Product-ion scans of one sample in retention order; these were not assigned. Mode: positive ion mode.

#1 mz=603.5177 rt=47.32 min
**above 50% of base peak** 265.2163 346.3192 585.6127 545.3027 319.3451
**15-50%** 347.2422 340.3118 266.2163 321.2553 247.3109 547.5292 264.1654 345.3343 549.3915 341.3032 135.1638 529.6270 320.1755 263.1980 560.3528 175.1615 216.1994 297.3527 210.0952 386.3087 179.1184 208.9209
**4-15%** 298.2132 188.1394 159.0815 165.1506 521.1671 565.5284 240.1572 227.1400 333.0497

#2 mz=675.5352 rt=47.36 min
**above 50% of base peak** 184.0729
**15-50%** 657.4667 631.7800 385.1752 554.7995 559.4256
**4-15%** 629.3893 481.3581 380.9890 616.8145 603.4708 549.2787 546.6413 529.3463 525.6353 224.0185 543.5226 427.2829 545.5015 647.2285

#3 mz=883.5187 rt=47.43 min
**above 50% of base peak** 623.5270 282.9471
**15-50%** 601.5671
**4-15%** 641.5716

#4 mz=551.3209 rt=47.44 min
**above 50% of base peak** 439.1970 383.1358
**15-50%** 327.0735

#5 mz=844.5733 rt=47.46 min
**above 50% of base peak** 184.0706 264.2647
**4-15%** 252.2648 282.2762 283.0149 185.0733 383.1293 255.2287 520.4955

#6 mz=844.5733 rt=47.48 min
**above 50% of base peak** 520.5195 659.6641 502.5392
**15-50%** 264.2778 826.6674 464.3351 785.5713 184.0447 724.6812 584.6752 562.5579 757.2114
**4-15%** 783.1630 788.3846 487.3638 835.0072 463.1799 731.5215 812.8105 827.7441 661.5227 784.0582 457.8025 489.2596 294.1931 672.4194 519.7441 781.5664 468.3476 265.0457 682.4861 836.2366 816.8184 602.6243 746.7594 657.7247

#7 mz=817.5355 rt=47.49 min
**above 50% of base peak** 184.0706
**15-50%** 283.0148 198.9716
**4-15%** 219.1715 185.0743 535.5032 192.0013 461.2016 328.2529 327.2487

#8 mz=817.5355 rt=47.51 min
**above 50% of base peak** 535.5930
**15-50%** 283.1153 463.3080 758.6241
**4-15%** 757.5375 799.6765 461.3313 632.7227 403.3762 198.9814 599.4427 184.1050 800.6683 379.3303 487.2744 203.1741 521.2867 262.0793 185.0186 688.2339 745.6431 575.9633 465.3179 760.3829 321.3391

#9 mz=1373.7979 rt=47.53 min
**above 50% of base peak** 893.3716 1355.9617 683.4904 1328.9974 1335.4829 954.2626 716.8596
**15-50%** 884.7174 1238.3395 1329.6509 378.8671 909.8187 358.1745 948.2129 1359.8600 1037.5869 485.7307 761.3246 479.2890 393.6578 1076.3004
**4-15%** 611.0339 713.3270 357.4164 440.0651 292.8883

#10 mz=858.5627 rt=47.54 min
**above 50% of base peak** 799.6587 184.0810 598.5780
**15-50%** 840.7704 631.5019 597.6891 673.5939 283.1338 659.4327 841.5137 504.5341
**4-15%** 822.5668 675.7401 739.5146 506.4383 670.4381 798.6235 491.0782 849.0676 185.1244 521.2258 678.5902 534.4463 594.6764 713.3611 475.4407 595.4817 674.6138 497.5915 800.6230 819.7910 686.4518 846.9512 516.5403 654.5763 542.7194

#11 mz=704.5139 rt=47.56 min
**above 50% of base peak** 183.9714
**15-50%** 185.0056

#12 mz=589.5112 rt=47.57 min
**above 50% of base peak** 95.0843 121.0995 135.1149 109.0997 97.0999
**15-50%** 93.0687 107.0841 149.1303 111.1153 123.1151 589.5084
**4-15%** 546.3507 137.1306 163.1461 251.2335 153.1250 265.2493 151.1459 426.3950 247.2386 233.2227 111.0789 545.3487 165.1620 177.1606 97.0640 139.1101 91.0531

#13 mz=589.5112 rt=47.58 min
**above 50% of base peak** 589.5074
**15-50%** 251.1520 265.1836
**4-15%** 515.5012 571.4731 528.3602 546.4156 321.3192 233.1027 572.4548 307.1671 266.3203
**below 4%** 149.1464 573.5245 533.5879 247.2104 137.1496 529.3854 545.4951 151.1283 163.1469 339.2536 263.2071 135.0733 335.1983 252.2024 237.2228 553.3055 177.2063 123.1324 291.2747 223.1311 532.9722 305.1782 277.2410 153.1604

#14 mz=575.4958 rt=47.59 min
**above 50% of base peak** 575.4957 95.0843
**15-50%** 109.0997 313.2693 121.0995 135.1149 123.1151 97.1000 149.1303 137.1304
**4-15%** 107.0841 93.0687 237.2177 111.1154 265.2484 133.0992 219.2075 163.1457 239.2331 151.1459 97.0636 175.1459 247.2372 263.2320 245.2237 147.1145 111.0793 161.1302 119.0840 153.1250
**below 4%** 125.0943 91.0527 179.1761 339.2860 177.1614 165.1614

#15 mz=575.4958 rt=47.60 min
**above 50% of base peak** 313.2948
**15-50%** 339.3158 265.1911
**4-15%** 319.2683 237.2150 263.2313 557.3707 245.1903 501.4801 239.2647 321.3379 247.2722 341.3788

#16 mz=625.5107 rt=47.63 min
**above 50% of base peak** 625.5098 95.0843 341.3003 91.0531 339.2843 109.0998 119.0840
**15-50%** 93.0687 105.0685 121.0995 133.0993 131.0837 107.0842 135.1149 117.0682 97.0999 203.1762 123.1150 145.0990 147.1150 159.1146
**4-15%** 97.0636 247.2391 157.0990 185.1302 161.1296 149.1306 171.1143 163.1453 265.2488 143.0833 111.1152 175.1457 173.1299 137.1305 129.0678

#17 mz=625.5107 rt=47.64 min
**above 50% of base peak** 339.2497 341.2862
**15-50%** 313.3266
**4-15%** 361.2764 203.1550 269.1621 369.2823 265.2859 267.1027

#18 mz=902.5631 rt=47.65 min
**above 50% of base peak** 817.5520
**15-50%** 884.6056 844.0463 885.7805
**4-15%** 350.3199 837.5831 503.4032 842.7002 780.5822 712.3641 857.6475 767.6129 534.1866 612.3787 822.6121 724.8824 815.5215 705.5916 463.2822 783.7238 840.1187 867.6074 717.8888 702.5020 844.8258 604.7661 659.2330 804.6525

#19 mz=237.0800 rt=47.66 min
**above 50% of base peak** 116.9666 195.0333
**4-15%** 134.9768

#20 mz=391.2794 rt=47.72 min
**above 50% of base peak** 373.3628 279.0913
**15-50%** 149.0436
**4-15%** 195.1084 335.3069 163.2007 364.0106 181.1028 206.2317 315.3139 225.2699 261.2921 125.0173

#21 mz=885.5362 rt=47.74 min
**above 50% of base peak** 184.0705 283.0149
**15-50%** 284.0187 285.0193
**4-15%** 625.5052 603.5161 185.0740 341.2422 313.2711 341.2987 369.2724 540.4648

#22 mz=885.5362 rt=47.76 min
**above 50% of base peak** 625.5249
**15-50%** 283.0054 603.4896 867.5845
**4-15%** 623.5908 723.5463 624.5305 826.5300 284.0790 700.5619 184.0458

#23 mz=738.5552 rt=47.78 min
**above 50% of base peak** 183.9984
**4-15%** 679.5460 476.3997 597.5558 482.4758

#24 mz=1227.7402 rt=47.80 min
**above 50% of base peak** 986.7289 1209.7988 1196.7424 740.8406 1024.8226 1211.6122 1116.3896 779.3026
**15-50%** 943.4457 621.2000 1167.7236 1170.5002 945.6469 889.5004 501.4105 596.9564 716.5352
**4-15%** 549.1295 299.3317 942.6584

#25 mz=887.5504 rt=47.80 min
**above 50% of base peak** 184.0706
**15-50%** 627.5242
**4-15%** 345.2733 185.0747 283.0154 286.9879 298.9898

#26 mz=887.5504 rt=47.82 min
**above 50% of base peak** 627.6203
**15-50%** 869.6705 802.6763 704.6600
**4-15%** 299.0091 851.4830 827.5414 561.4811 855.7081 857.9019 829.6979 575.6537 701.4695 645.3259 688.4204 184.0084 767.5448 625.6185 757.6864 707.4919 285.3411 724.5500 852.5756 626.4551 761.6514 619.4092 651.2728 632.5408 600.3440 287.0954 624.7393 512.5415 369.3453 389.1799 502.3726 382.2176

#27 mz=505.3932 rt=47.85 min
**above 50% of base peak** 487.4077 488.5267 496.8592 423.4165
**15-50%** 445.3132 469.3672 459.4214 420.3492
**4-15%** 405.0422 478.2383 379.2732 249.0784 205.2110 403.9593 157.8161 495.1789 411.2749 265.2603 454.1506 270.0744 370.1640 489.2033 268.0742 231.1376

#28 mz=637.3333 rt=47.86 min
**above 50% of base peak** 637.3323
**15-50%** 431.1686
**4-15%** 581.2325 184.0706 367.1982 311.1361 605.3061 525.1708 375.1070 337.1877 541.3350
**below 4%** 281.1264 393.0804 347.1723 429.2123 385.2080 179.0443 337.0181 185.0747 255.0745 399.2020 417.1532 485.2761 315.1317 511.3248 493.1857 297.1201

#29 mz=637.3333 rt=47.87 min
**above 50% of base peak** 581.2466 431.1999
**15-50%** 605.3926 375.0948
**4-15%** 541.4076 493.3324 525.2086 371.0054 619.4159 429.3208

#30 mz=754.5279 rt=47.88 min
**above 50% of base peak** 184.0040
**4-15%** 695.6941

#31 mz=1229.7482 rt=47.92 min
**above 50% of base peak** 1211.8401 1212.9437 1144.8551
**15-50%** 897.7045 494.2812 1067.4496 939.5753 987.4502 770.4952 930.7750 789.5912 1215.8679 1049.6162 286.8853 521.7296 1089.7098 972.4882 754.3970
**4-15%** 1216.4824 351.7699 804.4832 487.0323 1072.6392 600.4348

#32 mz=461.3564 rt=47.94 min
**above 50% of base peak** 321.2256 289.1487 443.3136 141.0263 307.2938
**15-50%** 303.1320 155.1799 444.4675
**4-15%** 402.1583 330.0670 268.1354 375.3957 322.2563 405.3534 195.2389 403.3799 302.3331 433.1419 349.1229 401.0704 363.3244 166.9855 387.2897 420.3437 111.0692 309.2939 418.2671 445.1765 365.0524 404.1163 346.3328 229.1811 351.1583 305.3287

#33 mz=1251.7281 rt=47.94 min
**above 50% of base peak** 1251.7288
**4-15%** 886.6005 885.5981 1048.6506
**below 4%** 884.5961 1047.6504 388.1158 1046.6449 731.2315 389.1180

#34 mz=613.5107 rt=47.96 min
**above 50% of base peak** 327.2849 95.0844
**15-50%** 119.0840 91.0531 109.0998 613.5091 133.0993 105.0686 203.1763 93.0688 121.0995
**4-15%** 97.0999 123.1152 131.0836 381.2950 117.0681 147.1147 269.2226 161.1303 171.1144 145.0992 107.0839 111.1153 137.1308 157.0988 135.1147 358.0614 175.1462 149.1309 185.1296 123.0789 253.2495

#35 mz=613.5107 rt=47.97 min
**above 50% of base peak** 327.3325
**4-15%** 269.2442 343.3911

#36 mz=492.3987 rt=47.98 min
**above 50% of base peak** 264.2646 236.2339
**15-50%** 270.2391 282.2740 149.0215
**4-15%** 252.2650 184.0694 224.2342 124.9974 477.0502 363.9299 369.3565 319.3799 122.0311 199.1962 271.8178 377.4524 334.6925

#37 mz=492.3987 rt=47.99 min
**above 50% of base peak** 447.3842
**15-50%** 474.5158
**4-15%** 446.3285 236.2688 462.4349

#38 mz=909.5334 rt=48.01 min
**above 50% of base peak** 649.4998
**15-50%** 282.9553 627.5439
**4-15%** 667.6219

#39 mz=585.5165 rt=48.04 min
**above 50% of base peak** 269.1914
**15-50%** 203.1184 281.2210 287.1881
**4-15%** 353.2966 271.2656 299.2745 225.2763 157.0271 171.0885 199.1361 343.3199 185.0629 187.0731 241.1609 213.1182 567.4456 173.1695 227.1497 131.0866 263.2607 201.1656 536.1987 155.1433 161.1646

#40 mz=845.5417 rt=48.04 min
**above 50% of base peak** 184.0706 222.0103
**15-50%** 508.2428 120.9645 507.2405 265.2679 459.2410
**4-15%** 460.2458 339.2845 264.2642 647.4907 441.2336 628.2675 490.2342 340.2811 269.2195 587.2864 124.0349 379.8238 203.2478 267.9290 278.0453 463.6989 246.0696 459.5590 160.0066 134.1487

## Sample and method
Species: Homo sapiens
Acquired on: LTQ Orbitrap Velos
Method: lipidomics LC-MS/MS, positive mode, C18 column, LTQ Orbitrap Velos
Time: 7 h
Treatment: pandemic H1N1 influenza virus (Cal04)
Extract: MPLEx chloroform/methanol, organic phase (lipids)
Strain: Calu-3
Material: cultured lung cells, lipid extract
Title: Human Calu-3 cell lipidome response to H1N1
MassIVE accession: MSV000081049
